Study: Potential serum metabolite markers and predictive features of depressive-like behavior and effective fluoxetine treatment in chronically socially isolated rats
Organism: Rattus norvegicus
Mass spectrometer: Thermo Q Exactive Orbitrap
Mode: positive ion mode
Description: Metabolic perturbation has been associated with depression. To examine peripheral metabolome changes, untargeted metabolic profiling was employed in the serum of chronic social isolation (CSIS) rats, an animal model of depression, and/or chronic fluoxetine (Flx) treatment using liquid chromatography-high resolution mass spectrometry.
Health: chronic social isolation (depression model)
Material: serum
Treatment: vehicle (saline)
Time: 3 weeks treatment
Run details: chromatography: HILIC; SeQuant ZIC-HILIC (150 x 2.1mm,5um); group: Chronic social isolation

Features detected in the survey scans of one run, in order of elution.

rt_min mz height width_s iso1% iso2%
6.93 887.562 5.5e5 20 50 20
6.93 533.324 4.2e5 14 - -
6.93 262.128 2.6e5 17 - -
6.93 300.198 2.3e5 10 - -
6.93 286.152 1.7e5 20 - -
6.93 651.533 7.5e4 14 - -
6.99 768.552 1.2e6 14 48 -
6.99 876.557 1.2e6 17 50 -
6.99 258.169 7.4e5 17 14 -
6.99 599.502 5.7e5 17 52 -
6.99 766.535 3.3e5 30 46 -
6.99 859.530 3.0e5 17 41 -
6.99 890.573 1.7e5 17 53 -
6.99 298.114 1.6e5 14 - -
6.99 613.518 1.0e5 14 - -
6.99 430.973 9.8e4 14 - -
6.99 61.038 5.0e4 40 - -
6.99 623.502 4.0e4 20 - -
7.05 207.057 8.5e5 14 12 26
7.05 740.521 6.1e5 14 52 -
7.05 754.571 4.9e5 14 38 22
7.05 782.602 3.1e5 14 40 -
7.05 179.062 2.9e5 14 21 28
7.05 863.562 2.4e5 14 47 -
7.05 625.517 2.3e5 24 38 -
7.05 298.164 2.3e5 10 - -
7.05 225.067 1.9e5 17 - -
7.05 810.634 1.5e5 17 61 -
7.05 85.067 1.5e5 73 - -
7.05 340.102 1.3e5 20 - -
7.05 861.544 1.1e5 20 55 -
7.05 83.044 7.8e4 86 - -
7.05 303.231 6.5e4 20 - -
7.05 402.357 2.7e4 40 - -
7.05 136.021 2.2e4 24 - -
7.11 852.557 1.0e6 14 52 27
7.11 716.521 1.0e6 10 38 25
7.11 880.588 9.8e5 17 49 13
7.11 575.502 5.4e5 14 41 -
7.11 292.165 5.3e5 14 - -
7.11 603.533 5.1e5 17 41 -
7.11 885.546 5.0e5 17 50 -
7.11 301.139 4.8e5 14 - -
7.11 742.535 4.4e5 14 - -
7.11 835.531 3.1e5 14 48 -
7.11 857.514 1.9e5 17 - -
7.11 796.582 1.9e5 14 61 -
7.11 702.541 1.5e5 14 - -
7.11 792.551 1.3e5 20 63 -
7.11 108.057 1.1e5 20 - -
7.11 597.486 6.9e4 13 - -
7.11 83.048 6.1e4 120 - -
7.11 602.521 6.0e4 17 - -
7.11 83.073 5.7e4 14 - -
7.11 738.505 3.6e4 14 - -
7.11 122.084 2.7e4 34 - -
7.16 764.520 4.0e5 20 54 -
7.16 442.352 3.9e5 17 - -
7.16 444.368 3.5e5 13 32 -
7.16 275.175 3.1e5 10 - -
7.16 246.206 2.2e5 13 - -
7.16 730.571 1.5e5 17 - -
7.16 248.123 1.3e5 13 - -
7.16 440.336 1.3e5 13 - -
7.16 704.556 1.3e5 13 - -
7.16 100.112 1.2e5 43 - -
7.16 826.542 1.2e5 13 - -
7.16 758.602 1.1e5 13 - -
7.16 577.518 9.6e4 17 - -
7.16 74.061 4.9e4 20 - -
7.16 160.075 4.0e4 17 - -
7.22 279.170 8.2e5 13 - -
7.22 294.169 4.1e5 13 - -
7.22 83.052 2.1e5 64 - -
7.22 187.096 2.1e5 10 - -
7.22 87.091 2.1e5 10 - -
7.22 247.167 1.6e5 20 - -
7.22 414.320 1.3e5 13 - -
7.22 465.204 9.1e4 30 - -
7.22 828.555 8.3e4 17 - -
7.22 168.138 6.6e4 20 - -
7.27 312.110 1.1e6 17 13 3
7.27 266.138 8.7e5 10 - -
7.27 416.336 3.7e5 17 - -
7.27 202.143 3.2e5 13 - -
7.27 318.124 3.0e5 17 - -
7.27 70.065 1.7e5 80 - -
7.27 386.289 1.3e5 13 - -
7.27 772.581 1.3e5 17 - -
7.27 83.040 1.2e5 73 - -
7.27 883.530 1.1e5 20 59 -
7.27 124.075 6.4e4 39 - -
7.27 133.063 4.7e4 103 - -
7.27 158.096 3.4e4 36 - -
7.33 99.080 5.0e5 10 - -
7.33 267.144 3.9e5 17 - -
7.33 88.076 3.8e5 50 - -
7.33 770.566 3.4e5 13 41 -
7.33 388.305 2.2e5 13 - -
7.33 328.211 1.7e5 20 - -
7.33 581.253 1.6e5 30 - -
7.33 330.226 1.5e5 17 - -
7.33 132.055 7.5e4 166 - -
7.33 233.128 6.7e4 20 - -
7.33 170.081 5.1e4 36 - -
7.33 202.089 4.9e4 26 - -
7.38 245.185 1.3e6 17 11 -
7.38 174.112 6.5e5 17 - -
7.38 118.122 3.4e5 23 - -
7.38 186.148 2.2e5 13 - -
7.38 364.138 1.5e5 17 - -
7.38 146.060 1.4e5 23 - -
7.44 316.211 8.8e5 10 - -
7.44 166.053 2.5e5 10 - -
7.44 224.095 2.3e5 13 - -
7.44 346.221 1.5e5 16 - -
7.44 152.047 1.5e5 10 - -
7.44 833.512 1.1e5 10 43 -
7.44 135.091 6.2e4 20 - -
7.44 288.180 5.5e4 23 - -
7.44 60.081 5.3e4 27 - -
7.44 224.128 4.1e4 23 - -
7.49 84.057 1.4e6 73 - -
7.49 118.122 1.3e6 10 - -
7.49 144.982 1.2e6 33 - -
7.49 812.542 9.5e5 13 49 13
7.49 233.152 6.1e5 13 - -
7.49 146.980 4.8e5 249 - -
7.49 85.028 4.6e5 13 - -
7.49 173.081 3.6e5 10 - -
7.49 360.274 1.3e5 13 - -
7.49 126.022 1.2e5 13 - -
7.49 332.196 1.0e5 13 - -
7.49 71.049 1.0e5 17 - -
7.49 300.180 9.7e4 10 - -
7.49 368.424 9.6e4 43 - -
7.49 129.102 8.3e4 36 - -
7.49 154.086 7.9e4 29 - -
7.49 274.164 7.4e4 39 - -
7.49 213.982 5.8e4 23 - -
7.49 124.100 5.7e4 80 - -
7.49 171.138 5.7e4 43 - -
7.49 106.052 5.5e4 183 - -
7.49 201.991 4.8e4 33 - -
7.49 391.283 4.8e4 103 - -
7.49 840.571 4.6e4 16 - -
7.49 137.000 3.7e4 20 - -
7.49 199.180 3.5e4 36 - -
7.55 84.081 1.2e6 113 - -
7.55 356.242 1.1e6 13 - -
7.55 476.276 8.7e5 20 23 -
7.55 459.249 7.6e5 20 27 -
7.55 335.021 7.2e5 13 19 -
7.55 414.978 7.1e5 13 14 -
7.55 342.336 5.8e5 39 23 -
7.55 134.117 3.9e5 13 - -
7.55 366.336 3.5e5 43 36 -
7.55 258.134 2.9e5 13 - -
7.55 370.367 2.6e5 43 - -
7.55 390.336 2.4e5 23 22 -
7.55 441.239 2.3e5 20 - -
7.55 255.064 2.2e5 13 - -
7.55 188.128 2.1e5 30 - -
7.55 83.069 2.1e5 26 - -
7.55 432.004 2.0e5 13 - -
7.55 194.117 2.0e5 46 - -
7.55 114.091 1.9e5 100 - -
7.55 195.122 1.7e5 53 - -
7.55 99.091 1.6e5 10 - -
7.55 284.330 1.5e5 49 - -
7.55 287.236 1.5e5 16 - -
7.55 125.071 1.3e5 49 - -
7.55 181.988 1.2e5 66 - -
7.55 124.039 1.2e5 100 - -
7.55 368.351 1.1e5 46 - -
7.55 127.086 1.1e5 26 - -
7.55 156.065 1.0e5 26 - -
7.55 174.148 8.5e4 13 - -
7.55 151.096 8.3e4 59 - -
7.55 119.089 8.3e4 63 - -
7.55 180.989 7.2e4 70 - -
7.55 140.010 7.0e4 23 - -
7.55 76.039 6.1e4 126 - -
7.55 251.185 4.5e4 23 - -
7.55 481.232 4.2e4 13 - -
7.55 137.998 3.9e4 39 - -
7.60 173.092 8.7e5 26 11 -
7.60 102.128 3.4e5 63 - -
7.60 332.243 2.7e5 16 - -
7.60 184.133 2.6e5 13 - -
7.60 86.060 2.4e5 43 - -
7.60 190.143 1.6e5 13 - -
7.60 788.540 9.6e4 13 - -
7.60 89.506 8.4e4 70 - -
7.60 356.133 8.2e4 20 - -
7.60 790.555 7.4e4 16 - -
7.60 210.112 6.9e4 36 - -
7.60 98.984 5.7e4 20 - -
7.60 97.076 5.4e4 56 - -
7.60 186.981 5.1e4 33 - -
7.60 168.123 4.1e4 39 - -
7.60 186.112 3.8e4 16 - -
7.60 85.039 3.5e4 26 - -
7.60 139.086 3.5e4 29 - -
7.60 360.212 3.5e4 20 - -
7.60 128.143 3.2e4 16 - -
7.60 156.072 2.8e4 23 - -
7.60 131.089 2.3e4 16 - -
7.66 74.096 1.1e6 59 6 -
7.66 88.039 5.6e5 46 - -
7.66 130.159 4.4e5 63 - -
7.66 452.276 3.8e5 20 21 -
7.66 435.249 3.2e5 20 27 -
7.66 123.085 3.1e5 49 - -
7.66 200.128 2.6e5 13 - -
7.66 417.239 1.8e5 16 - -
7.66 162.058 9.9e4 46 - -
7.66 172.133 8.2e4 20 - -
7.66 125.107 7.7e4 46 - -
7.66 112.075 6.9e4 53 - -
7.66 152.070 6.2e4 43 - -
7.66 180.102 5.8e4 43 - -
7.66 223.107 4.9e4 23 - -
7.66 100.072 4.5e4 33 - -
7.66 230.247 4.2e4 36 - -
7.66 239.148 4.2e4 56 - -
7.71 204.086 1.2e6 13 - -
7.71 128.070 9.1e5 13 7 10
7.71 123.055 9.0e5 39 6 -
7.71 362.216 8.9e5 13 16 -
7.71 222.097 7.8e5 13 - -
7.71 186.076 7.1e5 13 - -
7.71 269.095 6.6e5 13 - -
7.71 156.102 6.3e5 13 - -
7.71 138.055 4.6e5 10 - -
7.71 144.065 4.0e5 13 - -
7.71 84.044 3.4e5 113 - -
7.71 79.029 3.2e5 163 - -
7.71 311.159 2.7e5 13 - -
7.71 257.932 2.3e5 16 - -
7.71 264.126 1.8e5 13 - -
7.71 122.027 1.7e5 43 - -
7.71 69.045 1.7e5 56 - -
7.71 150.058 1.2e5 46 - -
7.71 168.065 1.2e5 13 - -
7.71 330.226 1.1e5 13 - -
7.71 218.903 1.1e5 13 - -
7.71 393.239 9.6e4 16 - -
7.71 126.066 8.4e4 20 - -
7.71 181.097 7.9e4 16 - -
7.71 428.276 6.8e4 16 - -
7.71 61.048 6.3e4 113 - -
7.71 169.097 6.2e4 26 - -
7.71 142.086 5.8e4 26 - -
7.71 430.375 5.5e4 43 - -
7.71 111.091 4.8e4 46 - -
7.71 126.034 4.8e4 46 - -
7.71 148.060 4.6e4 39 - -
7.71 96.044 4.1e4 29 - -
7.71 130.061 4.0e4 23 - -
7.71 338.276 3.9e4 16 - -
7.71 447.382 3.5e4 20 - -
7.71 165.102 3.3e4 49 - -
7.71 71.013 2.9e4 30 - -
7.77 73.076 4.3e5 13 - -
7.77 310.889 4.2e5 10 - -
7.77 256.117 3.8e5 13 - -
7.77 312.887 3.8e5 10 - -
7.77 182.048 2.5e5 13 - -
7.77 259.930 2.1e5 13 - -
7.77 216.905 1.1e5 13 - -
7.77 256.299 8.9e4 53 - -
7.77 61.041 5.3e4 13 - -
7.77 159.124 3.6e4 43 - -
7.77 122.060 3.5e4 33 - -
7.82 176.074 1.4e6 10 - -
7.82 112.050 1.4e6 13 - -
7.82 367.149 7.2e5 10 - -
7.82 361.273 5.0e5 20 - -
7.82 246.206 3.3e5 10 - -
7.82 158.117 2.9e5 20 - -
7.82 130.122 2.9e5 13 - -
7.82 304.175 2.1e5 20 - -
7.82 141.113 1.9e5 59 - -
7.82 141.102 9.0e4 40 - -
7.87 85.028 8.7e5 20 - -
7.87 371.326 6.2e5 20 - -
7.87 263.095 6.2e5 13 - -
7.87 304.211 4.3e5 13 - -
7.87 143.118 3.9e5 13 - -
7.87 283.110 2.7e5 10 - -
7.87 186.058 1.4e5 13 - -
7.87 129.138 1.2e5 20 - -
7.87 111.020 1.1e5 66 - -
7.93 526.291 1.4e6 13 - -
7.93 435.269 1.2e6 10 - -
7.93 110.020 1.1e6 66 - -
7.93 218.153 6.6e5 17 - -
7.93 528.308 6.3e5 13 - -
7.93 218.104 3.0e5 13 - -
7.93 218.115 2.5e5 13 - -
7.93 159.112 2.3e5 17 - -
7.93 339.288 2.1e5 20 - -
7.93 181.014 1.5e5 27 - -
7.93 184.985 1.5e5 70 - -
7.93 110.522 1.2e5 36 - -
7.93 162.112 1.2e5 20 - -
7.93 211.144 1.1e5 20 - -
7.93 162.055 9.5e4 17 - -
7.93 205.017 7.0e4 59 - -
7.93 137.987 6.2e4 53 - -
7.93 136.076 4.0e4 53 - -
7.99 338.086 1.4e6 13 18 -
7.99 638.328 1.3e6 13 29 -
7.99 161.136 1.3e6 17 - -
7.99 603.291 1.1e6 13 - -
7.99 341.304 1.1e6 23 22 -
7.99 159.065 1.0e6 17 - -
7.99 621.301 7.4e5 13 25 -
7.99 496.338 5.9e5 13 - -
7.99 343.295 4.3e5 23 28 -
7.99 126.055 3.9e5 13 - -
7.99 101.071 3.6e5 50 - -
7.99 508.338 3.5e5 10 - -
7.99 100.111 3.3e5 13 - -
7.99 504.305 3.2e5 13 - -
7.99 530.323 2.9e5 20 - -
7.99 566.435 2.1e5 13 - -
7.99 139.988 2.0e5 33 - -
7.99 240.231 1.6e5 20 - -
7.99 196.016 1.4e5 30 - -
7.99 131.533 1.4e5 66 - -
7.99 510.354 1.3e5 17 - -
7.99 267.170 1.1e5 30 - -
7.99 85.084 8.9e4 103 - -
7.99 60.080 8.1e4 13 - -
7.99 132.531 7.9e4 56 - -
7.99 120.065 6.0e4 50 - -
8.04 618.359 7.6e5 13 28 -
8.04 229.154 7.4e5 13 - -
8.04 313.273 6.4e5 17 - -
8.04 129.104 2.3e5 13 - -
8.04 337.273 2.2e5 17 - -
8.04 66.034 1.5e5 103 - -
8.04 130.533 1.4e5 53 - -
8.04 60.056 6.6e4 66 - -
8.04 182.009 4.7e4 106 - -
8.04 124.088 4.4e4 49 - -
8.04 105.044 4.3e4 40 - -
8.10 146.117 9.6e5 13 - -
8.10 573.302 8.3e5 10 - -
8.10 452.276 8.2e5 10 - -
8.10 102.091 7.7e5 13 - -
8.10 138.995 5.0e5 33 - -
8.10 154.990 3.7e5 60 - -
8.10 328.211 3.3e5 17 - -
8.10 197.001 3.0e5 30 - -
8.10 110.060 2.5e5 13 - -
8.10 180.022 2.3e5 30 - -
8.10 171.149 1.7e5 73 - -
8.10 141.958 7.0e4 53 - -
8.10 169.977 5.0e4 49 - -
8.10 112.018 4.7e4 36 - -
8.15 466.328 1.3e6 10 - -
8.15 842.587 9.2e5 10 - -
8.15 104.070 3.7e5 66 - -
8.15 224.011 3.7e5 34 - -
8.15 155.117 2.8e5 10 - -
8.15 109.022 1.1e5 50 - -
8.15 223.988 8.4e4 60 - -
8.15 133.063 3.5e4 27 - -
8.21 804.552 9.4e5 10 - -
8.21 793.590 5.9e5 17 - -
8.21 83.052 2.2e5 70 - -
8.21 83.040 1.1e5 73 - -
8.21 226.011 8.5e4 44 - -
8.27 850.592 6.6e5 10 - -
8.27 823.638 1.3e5 14 - -
8.32 547.285 2.4e5 40 - -
8.38 84.508 1.3e6 10 - -
8.38 189.640 5.2e5 10 - -
8.38 184.073 3.9e5 17 - -
8.38 816.640 2.6e5 13 - -
8.38 184.065 1.8e5 20 - -
8.43 207.112 1.2e6 10 - -
8.43 744.587 8.1e5 17 55 -
8.49 718.572 5.0e5 13 - -
8.49 866.587 2.1e5 27 - -
8.49 524.297 1.5e5 20 - -
8.49 85.060 8.1e4 130 - -
8.55 104.103 1.3e6 16 - -
8.55 838.556 1.1e6 16 55 -
8.55 840.571 1.1e6 16 47 -
8.55 60.044 1.1e6 13 - -
8.55 144.102 8.7e5 13 - -
8.55 143.118 8.5e5 23 - -
8.55 205.120 5.6e5 10 - -
8.55 818.586 4.9e5 20 - -
8.55 796.544 4.8e5 16 34 -
8.55 67.042 3.1e5 193 - -
